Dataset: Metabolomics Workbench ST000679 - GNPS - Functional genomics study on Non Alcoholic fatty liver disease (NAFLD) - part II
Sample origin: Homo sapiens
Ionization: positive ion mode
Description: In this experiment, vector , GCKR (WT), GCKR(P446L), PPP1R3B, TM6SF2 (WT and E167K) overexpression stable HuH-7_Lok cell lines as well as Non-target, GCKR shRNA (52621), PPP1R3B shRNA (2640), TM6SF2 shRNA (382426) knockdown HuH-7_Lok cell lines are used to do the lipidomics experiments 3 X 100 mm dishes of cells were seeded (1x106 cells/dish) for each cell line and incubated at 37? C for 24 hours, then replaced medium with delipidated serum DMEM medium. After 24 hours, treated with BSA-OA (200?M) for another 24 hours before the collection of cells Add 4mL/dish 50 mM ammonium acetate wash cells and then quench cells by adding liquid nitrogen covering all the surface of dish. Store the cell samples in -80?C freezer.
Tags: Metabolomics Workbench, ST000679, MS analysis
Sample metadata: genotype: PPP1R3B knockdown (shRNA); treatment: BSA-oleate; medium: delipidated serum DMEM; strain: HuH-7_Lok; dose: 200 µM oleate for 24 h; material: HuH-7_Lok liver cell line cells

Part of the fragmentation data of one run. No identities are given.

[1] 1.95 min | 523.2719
<59.0634, 12>
<104.1070, 2>
<105.1070, 1>
<125.0026, 1>
<166.0663, 1>
<184.0718, 12>
<185.0800, 3>
<235.1471, 1>
<245.1301, 1>
<389.2034, 1>
<394.3478, 1>
<419.1818, 2>
<419.2179, 1>
<463.1654, 2>
<463.3188, 1>
<505.3181, 1>
<505.3399, 3>
<505.3597, 1>
<505.3832, 1>
<521.6901, 2>
<523.2729, 100>

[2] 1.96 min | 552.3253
<59.0685, 2>
<88.1134, 29>
<144.0510, 3>
<149.0255, 2>
<184.0777, 3>
<237.1588, 7>
<279.1655, 3>
<371.1039, 1>
<409.9099, 3>
<448.1872, 5>
<476.2229, 9>
<476.2459, 5>
<492.1602, 3>
<492.2103, 3>
<494.2217, 3>
<494.2368, 21>
<494.3074, 6>
<552.3272, 100>

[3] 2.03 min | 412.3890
<59.0631, 29>
<223.1313, 1>
<228.1922, 3>
<324.3312, 3>
<352.3246, 8>
<395.2779, 4>
<412.3876, 100>

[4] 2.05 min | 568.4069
<184.0715, 19>
<492.3409, 6>
<510.3544, 100>
<568.4134, 12>

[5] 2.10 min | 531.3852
<119.0852, 11>
<122.0713, 5>
<123.0743, 1>
<133.0640, 2>
<237.1603, 1>
<263.1320, 1>
<307.1237, 1>
<397.2101, 2>
<409.2948, 1>
<410.2898, 5>
<411.1803, 2>
<471.1965, 1>
<529.6954, 1>
<529.7330, 1>
<531.3802, 100>

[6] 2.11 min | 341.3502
<59.0628, 6>
<91.0536, 3>
<152.0605, 12>
<171.0733, 3>
<219.0471, 3>
<220.9417, 3>
<233.0338, 4>
<243.1186, 4>
<265.0638, 4>
<280.9342, 11>
<296.2946, 68>
<301.1355, 10>
<323.2223, 3>
<323.2959, 3>
<341.3550, 100>

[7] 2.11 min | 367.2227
<88.1125, 100>
<89.1150, 40>
<301.1468, 8>
<307.1856, 10>
<322.3061, 4>

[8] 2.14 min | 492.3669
<88.1107, 12>
<102.1293, 26>
<197.1288, 7>
<214.1485, 16>
<307.1118, 22>
<363.1741, 100>
<377.0987, 15>
<391.1953, 7>
<399.0601, 7>
<409.2071, 10>
<411.0978, 55>
<413.8140, 10>
<433.1463, 21>
<433.1624, 7>
<433.1819, 7>
<433.2597, 10>
<436.1805, 20>
<457.3214, 20>
<475.1893, 18>
<475.2669, 10>
<475.2920, 34>
<475.3090, 56>

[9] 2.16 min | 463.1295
<59.0629, 10>
<147.0667, 10>
<149.0555, 10>
<207.0283, 37>
<208.0271, 12>
<209.2126, 8>
<223.0602, 100>
<266.9980, 13>
<281.0501, 89>
<297.0830, 32>
<301.1426, 14>
<341.0291, 15>
<342.0193, 20>
<342.9991, 15>
<355.0704, 26>
<358.9520, 10>
<371.1010, 97>
<403.1981, 16>
<430.0900, 23>
<445.1266, 40>
<446.1211, 35>
<446.1363, 23>

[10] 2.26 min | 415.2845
<119.0865, 9>
<295.1952, 100>
<312.2829, 11>
<355.2209, 26>
<355.2574, 4>
<398.2797, 4>
<415.2891, 90>

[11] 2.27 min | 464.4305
<74.0993, 9>
<84.0826, 14>
<88.1129, 61>
<149.0211, 7>
<171.1381, 26>
<207.9863, 17>
<223.0589, 10>
<302.1510, 8>
<303.1926, 7>
<319.2112, 10>
<363.2037, 9>
<363.2319, 11>
<404.2094, 10>
<404.2666, 11>
<423.3297, 15>
<429.2161, 8>
<429.2577, 12>
<446.2974, 10>
<447.1169, 15>
<447.2237, 8>
<447.2416, 8>
<464.4326, 100>

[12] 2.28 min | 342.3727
<301.1420, 35>
<301.2119, 11>
<342.3743, 100>

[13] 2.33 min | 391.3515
<149.0222, 100>
<167.0329, 16>
<279.1581, 10>
<391.3555, 4>

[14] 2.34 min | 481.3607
<59.0628, 1>
<223.0592, 5>
<224.0641, 1>
<281.0555, 2>
<282.0590, 4>
<295.1908, 2>
<311.2652, 2>
<317.1187, 2>
<361.2219, 5>
<377.2412, 9>
<421.1628, 6>
<463.2467, 1>
<464.1426, 4>
<464.2999, 4>
<481.3662, 100>

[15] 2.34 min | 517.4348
<59.0620, 17>
<122.0762, 2>
<164.9554, 4>
<238.1554, 3>
<239.1246, 2>
<301.1423, 8>
<434.2424, 9>
<457.1970, 21>
<459.2046, 2>
<461.1742, 3>
<461.1924, 9>
<473.2337, 5>
<482.3488, 2>
<517.4324, 100>

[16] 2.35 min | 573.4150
<217.0600, 9>
<256.9640, 7>
<261.0452, 27>
<285.1199, 7>
<311.1425, 11>
<453.1658, 25>
<453.1803, 100>
<453.2004, 33>
<469.1360, 5>
<511.1867, 14>
<513.1288, 43>
<513.1448, 14>
<513.2039, 24>
<555.3563, 10>
<573.4216, 98>

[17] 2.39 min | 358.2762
<254.2855, 6>
<256.9639, 35>
<312.2675, 4>
<341.0943, 100>
<341.1985, 5>
<358.2761, 57>

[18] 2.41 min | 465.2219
<59.0622, 6>
<220.1224, 8>
<235.1481, 17>
<331.1465, 18>
<345.2104, 100>
<346.2121, 5>
<405.2332, 21>
<465.2275, 8>

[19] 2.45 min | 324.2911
<149.0234, 100>
<205.0850, 39>
<223.1082, 5>
<279.1591, 77>
<282.1830, 5>
<289.1742, 5>
<307.1743, 7>
<307.2591, 5>
<324.2899, 51>

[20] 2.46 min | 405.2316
<323.2039, 4>
<345.2120, 100>
<345.2363, 7>
<346.2132, 6>
<361.2122, 6>
<364.2768, 5>
<370.3095, 6>

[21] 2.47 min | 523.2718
<59.0640, 11>
<184.0730, 6>
<327.1931, 5>
<403.2119, 100>
<421.2087, 6>
<436.3386, 6>
<463.1343, 9>
<463.1540, 10>
<463.1893, 6>
<463.2217, 41>
<463.3065, 23>
<479.2376, 5>
<482.2112, 7>
<487.3372, 5>
<505.3382, 8>
<523.2723, 98>

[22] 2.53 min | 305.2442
<81.0774, 15>
<113.0586, 54>
<114.0657, 63>
<181.1400, 45>
<222.0779, 100>
<222.1120, 50>
<259.2336, 95>
<303.2079, 29>

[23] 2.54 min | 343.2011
<163.0712, 5>
<240.2301, 6>
<301.1412, 26>
<302.1455, 100>
<325.2162, 7>
<326.2822, 7>
<343.2023, 73>

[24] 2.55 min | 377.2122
<217.0556, 11>
<256.9605, 14>
<256.9744, 4>
<261.0483, 8>
<336.1866, 100>
<377.2140, 11>

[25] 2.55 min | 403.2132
<321.2101, 62>
<343.1994, 8>
<362.2401, 5>
<403.2132, 100>

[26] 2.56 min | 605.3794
<301.1400, 57>
<322.2126, 4>
<327.2254, 100>
<561.2515, 4>
<605.3810, 87>

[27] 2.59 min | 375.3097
<59.0657, 5>
<81.0704, 5>
<97.0755, 15>
<119.0675, 6>
<261.0479, 5>
<292.0909, 9>
<301.2104, 6>
<315.2239, 26>
<357.3038, 100>
<358.2127, 10>
<375.3095, 20>

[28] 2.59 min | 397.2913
<59.0607, 3>
<101.0285, 4>
<107.0894, 1>
<118.0907, 2>
<118.1183, 1>
<119.0846, 12>
<133.0689, 3>
<149.0185, 1>
<229.1600, 1>
<263.1185, 2>
<263.1314, 8>
<310.1942, 1>
<315.2046, 3>
<315.2296, 1>
<333.2278, 1>
<337.1944, 1>
<337.2890, 10>
<380.3052, 2>
<397.2932, 100>

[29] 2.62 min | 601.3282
<71.0616, 20>
<133.0827, 1>
<177.1113, 6>
<415.2623, 3>
<416.2365, 2>
<416.2869, 6>
<455.2396, 6>
<525.8990, 5>
<541.3384, 7>
<584.4376, 7>
<601.3311, 100>

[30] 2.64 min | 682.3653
<525.1818, 2>
<581.2420, 11>
<637.3055, 21>
<682.3630, 100>

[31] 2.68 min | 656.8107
<525.1789, 6>
<527.1852, 8>
<581.2436, 27>
<582.2443, 9>
<583.2491, 40>
<584.2545, 4>
<637.3068, 79>
<638.3094, 4>
<639.3122, 100>
<640.3152, 19>
<654.3314, 15>
<656.8080, 32>

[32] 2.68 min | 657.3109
<528.1904, 5>
<581.2432, 8>
<582.2440, 8>
<583.2456, 10>
<584.2529, 28>
<637.3043, 23>
<638.3058, 18>
<639.3079, 8>
<640.3151, 100>

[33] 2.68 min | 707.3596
<69.0459, 1>
<71.0621, 19>
<184.0754, 6>
<185.0714, 1>
<377.1190, 2>
<581.2375, 4>
<637.2847, 1>
<637.3111, 6>
<646.3013, 1>
<654.3278, 1>
<656.8014, 2>
<659.3043, 5>
<677.2791, 3>
<705.1467, 2>
<707.3607, 100>

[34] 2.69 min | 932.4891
<581.2423, 11>
<637.3058, 100>
<654.3316, 51>
<932.4862, 11>

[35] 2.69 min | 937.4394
<301.1407, 36>
<659.2880, 100>
<937.4433, 96>

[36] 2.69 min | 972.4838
<581.2422, 15>
<637.3059, 100>
<638.3084, 12>
<654.3317, 36>
<972.4814, 26>

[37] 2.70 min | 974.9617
<581.2425, 14>
<637.3070, 100>
<638.3109, 14>
<639.3139, 4>
<654.3278, 20>
<659.2880, 76>
<660.2914, 6>
<974.9613, 68>

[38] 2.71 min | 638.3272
<337.0230, 7>
<393.0871, 5>
<394.0909, 5>
<470.1197, 4>
<525.1807, 9>
<526.1841, 26>
<581.2435, 18>
<582.2477, 100>

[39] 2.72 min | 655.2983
<526.1856, 8>
<581.2453, 8>
<582.2490, 32>
<637.3063, 6>
<638.3114, 100>

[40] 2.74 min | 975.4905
<339.1588, 5>
<581.2289, 5>
<581.2576, 20>
<637.3123, 100>
<638.3068, 39>
<638.3284, 20>
<638.3506, 9>
<654.3173, 5>
<654.3427, 22>
<655.3405, 31>
<659.2908, 87>
<660.2862, 29>
<660.3183, 13>
<697.3590, 9>
<697.3904, 11>
<913.3272, 7>
<913.4532, 6>
<913.4829, 5>
<915.1849, 7>
<915.4569, 9>
<944.3383, 5>
<958.5790, 5>

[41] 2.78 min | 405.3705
<59.0622, 34>
<127.0865, 2>
<241.0235, 2>
<295.1958, 5>
<322.1756, 4>
<323.2246, 3>
<347.2035, 1>
<347.2293, 3>
<370.2738, 2>
<405.3703, 100>

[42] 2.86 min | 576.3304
<119.0852, 25>
<133.0645, 5>
<263.1278, 10>
<279.1602, 4>
<280.1632, 4>
<397.2010, 14>
<411.1792, 6>
<531.2762, 100>
<576.3333, 70>

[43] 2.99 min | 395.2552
<59.0619, 26>
<95.0926, 25>
<127.0811, 19>
<151.0318, 11>
<303.2710, 90>
<321.2001, 100>
<321.2174, 82>
<321.2386, 69>
<335.2218, 47>
<378.3186, 84>

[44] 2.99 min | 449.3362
<59.0632, 100>
<386.3482, 23>
<414.3375, 39>

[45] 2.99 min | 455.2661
<321.2120, 100>
<335.2311, 4>
<395.2461, 20>
<414.2746, 16>
<455.2700, 83>

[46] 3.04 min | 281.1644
<149.0225, 54>
<150.0254, 86>
<151.0278, 100>
<206.0882, 9>
<207.0905, 19>
<281.1654, 28>

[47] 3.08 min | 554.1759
<207.0325, 9>
<223.0636, 23>
<266.9975, 14>
<281.0497, 13>
<297.0785, 6>
<341.0318, 5>
<355.0724, 61>
<371.1016, 100>
<420.1907, 10>
<429.0937, 6>
<445.1169, 4>
<496.2493, 5>
<537.1586, 8>

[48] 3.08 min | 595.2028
<59.0613, 10>
<256.9628, 10>
<301.1398, 9>
<317.1135, 100>
<317.1991, 7>
<414.9610, 5>
<428.9481, 21>
<472.9695, 11>
<474.9822, 11>
<535.1645, 36>
<535.2139, 12>

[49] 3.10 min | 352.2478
<74.0976, 100>
<84.0805, 12>
<115.0764, 4>
<149.0238, 8>
<231.9140, 4>
<269.1671, 6>
<271.2378, 5>
<279.0961, 6>
<352.2448, 92>

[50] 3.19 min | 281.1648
<121.0281, 5>
<149.0227, 60>
<150.0261, 88>
<151.0278, 100>
<206.0894, 10>
<207.0906, 19>
<281.1646, 33>

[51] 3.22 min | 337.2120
<59.0624, 100>
<279.0926, 5>
<337.2118, 65>

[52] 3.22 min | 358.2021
<215.0331, 5>
<247.0578, 7>
<256.9622, 23>
<341.0955, 100>
<341.2932, 6>

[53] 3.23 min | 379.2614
<84.0844, 19>
<100.1138, 34>
<101.1083, 32>
<127.0888, 5>
<149.0192, 8>
<204.0855, 7>
<214.9484, 20>
<232.0812, 55>
<250.0898, 71>
<254.1558, 29>
<285.9736, 16>
<296.1554, 12>
<320.2289, 16>
<337.2065, 17>
<338.2011, 100>
<344.2041, 9>
<361.2354, 13>

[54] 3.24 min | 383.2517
<301.1420, 33>
<323.2244, 100>
<383.2553, 46>

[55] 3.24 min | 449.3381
<59.0623, 47>
<104.9906, 4>
<307.2521, 7>
<367.2820, 59>
<389.2610, 30>
<449.3401, 100>

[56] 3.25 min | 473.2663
<59.0622, 11>
<88.1121, 3>
<177.0938, 1>
<195.1088, 1>
<301.1426, 3>
<309.2071, 2>
<310.2069, 1>
<323.2378, 1>
<373.2539, 1>
<384.2437, 1>
<413.2679, 11>
<414.2711, 1>
<415.2750, 2>
<417.2368, 1>
<420.2304, 1>
<455.3900, 3>
<455.9436, 1>
<473.2661, 100>

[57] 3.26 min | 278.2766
<98.9772, 10>
<149.0233, 100>
<158.0135, 17>
<205.0868, 24>
<218.0499, 11>
<261.2462, 7>

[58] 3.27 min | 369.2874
<84.0856, 2>
<197.1257, 2>
<301.1390, 4>
<324.3262, 39>
<324.3405, 11>
<327.0794, 2>
<369.2874, 100>

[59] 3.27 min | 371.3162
<59.0626, 37>
<101.0570, 4>
<111.0462, 14>
<129.0548, 37>
<147.0662, 10>
<181.1248, 8>
<259.1894, 24>
<266.9969, 8>
<268.2658, 6>
<313.2694, 6>
<329.1862, 9>
<329.2404, 30>
<330.2463, 100>
<330.2698, 4>
<336.3166, 7>

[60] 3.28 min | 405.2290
<323.2258, 83>
<345.2177, 6>
<364.2437, 13>
<405.2282, 100>

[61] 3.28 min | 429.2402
<59.0601, 4>
<59.0648, 2>
<129.0760, 1>
<130.0673, 1>
<156.1056, 2>
<165.0891, 1>
<301.1322, 1>
<301.1444, 2>
<309.2521, 13>
<323.2465, 4>
<369.2504, 5>
<383.3530, 2>
<388.2683, 6>
<394.3773, 6>
<411.2684, 2>
<412.3367, 5>
<429.2359, 100>

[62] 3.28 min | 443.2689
<309.2106, 6>
<323.2262, 100>
<383.2476, 18>
<383.2817, 4>
<443.2717, 15>

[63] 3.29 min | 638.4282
<59.0625, 13>
<339.2911, 2>
<578.2108, 1>
<582.2419, 3>
<582.2739, 2>
<603.5320, 2>
<636.4000, 2>
<638.4266, 100>
